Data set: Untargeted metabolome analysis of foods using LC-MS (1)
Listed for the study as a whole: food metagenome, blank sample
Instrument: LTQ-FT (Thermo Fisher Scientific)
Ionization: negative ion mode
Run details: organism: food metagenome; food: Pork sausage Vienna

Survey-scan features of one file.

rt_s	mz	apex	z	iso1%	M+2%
6180	785.452	1.0e4	1	15	-
6180	340.286	6.1e3	-	-	-
6180	721.129	3.3e3	1	51	-
6180	788.442	3.1e3	-	-	-
6183	489.313	2.7e4	1	32	5
6183	503.209	4.9e3	-	-	-
6183	503.282	2.7e3	-	-	-
6185	354.302	1.5e4	1	24	-
6185	711.537	4.4e3	1	45	-
6188	709.540	1.0e4	-	-	-
6188	741.530	4.0e3	1	59	43
6188	339.236	3.9e3	-	-	-
6188	574.322	3.0e3	-	-	-
6188	762.574	2.9e3	-	-	-
6190	454.274	1.1e4	-	-	-
6190	623.252	4.4e3	-	-	-
6190	765.556	3.8e3	1	57	-
6190	701.558	3.2e3	-	-	-
6190	655.552	2.8e3	-	-	-
6193	384.312	4.2e3	-	-	-
6193	1071.504	3.3e3	-	-	-
6193	760.409	3.1e3	-	-	-
6193	295.228	2.8e3	-	-	-
6193	583.353	2.8e3	-	-	-
6193	779.518	2.6e3	-	-	-
6195	491.281	5.2e3	1	30	-
6195	565.318	2.8e3	1	38	-
6198	519.258	3.4e3	-	-	-
6200	501.285	6.5e3	-	-	-
6200	733.548	5.5e3	1	40	-
6200	723.518	4.5e3	-	-	-
6200	863.438	3.7e3	-	-	-
6200	401.270	3.0e3	-	-	-
6200	441.281	2.7e3	-	-	-
6203	575.321	1.0e4	-	-	-
6203	325.275	1.0e4	1	21	-
6203	317.212	6.1e3	-	-	-
6203	607.257	4.7e3	1	55	-
6203	473.271	2.8e3	-	-	-
6205	574.328	5.6e3	-	-	-
6205	496.350	3.3e3	-	-	-
6208	402.269	7.2e3	1	24	-
6208	605.241	3.0e3	-	-	-
6210	755.528	6.2e3	-	-	-
6213	380.317	1.3e4	1	27	-
6213	1166.265	2.9e3	-	-	-
6216	786.446	1.7e4	-	-	-
6216	794.478	2.8e3	1	50	38
6218	402.302	1.9e4	1	25	-
6218	756.530	3.1e3	-	-	-
6221	784.449	2.4e4	-	-	-
6223	787.449	7.3e3	-	-	-
6223	589.448	4.7e3	1	53	-
6229	573.324	2.5e4	-	-	-
6229	1165.264	3.2e3	-	-	-
6231	607.257	1.2e4	1	26	-
6231	397.255	1.0e4	-	-	-
6231	517.261	7.6e3	-	-	-
6231	741.530	4.7e3	-	-	-
6234	710.544	4.2e3	-	-	-
6234	755.510	3.2e3	-	-	-
6236	687.578	2.9e4	1	37	-
6236	368.317	2.2e4	1	19	-
6236	340.286	1.5e4	1	18	-
6236	565.343	5.1e3	-	-	-
6236	454.275	4.3e3	-	-	-
6236	733.548	3.9e3	1	36	-
6236	701.558	3.4e3	-	-	-
6236	747.528	2.7e3	-	-	-
6239	351.291	4.2e3	-	-	-
6239	836.590	3.7e3	1	74	-
6239	655.553	3.1e3	-	-	-
6239	633.474	3.0e3	1	38	-
6241	987.601	8.0e3	1	56	-
6241	690.508	2.7e3	-	-	-
6244	922.622	4.2e3	1	66	-
6246	529.273	2.8e4	1	28	34
6246	352.195	1.7e4	1	24	-
6246	357.171	5.4e3	-	-	-
6246	444.246	5.2e3	-	-	-
6249	308.205	1.2e4	1	23	-
6249	871.146	5.2e3	1	68	61
6249	556.292	4.8e3	-	-	-
6249	410.154	3.7e3	-	-	-
6251	574.329	4.2e3	-	-	-
6256	794.478	3.1e3	-	-	-
6259	397.255	8.2e3	-	-	-
6259	757.524	2.6e3	-	-	-
6261	299.259	2.7e4	1	18	-
6261	601.411	3.3e3	-	-	-
6261	343.286	2.9e3	-	-	-
6264	605.370	3.2e3	-	-	-
6267	849.459	1.2e4	1	53	19
6269	531.270	4.3e3	-	-	-
6272	1016.227	3.9e3	1	95	79
6272	885.436	2.6e3	1	68	-
6274	444.246	4.0e3	-	-	-
6274	1164.266	2.7e3	-	-	-
6277	495.347	1.2e4	1	25	-
6277	680.550	7.3e3	-	-	-
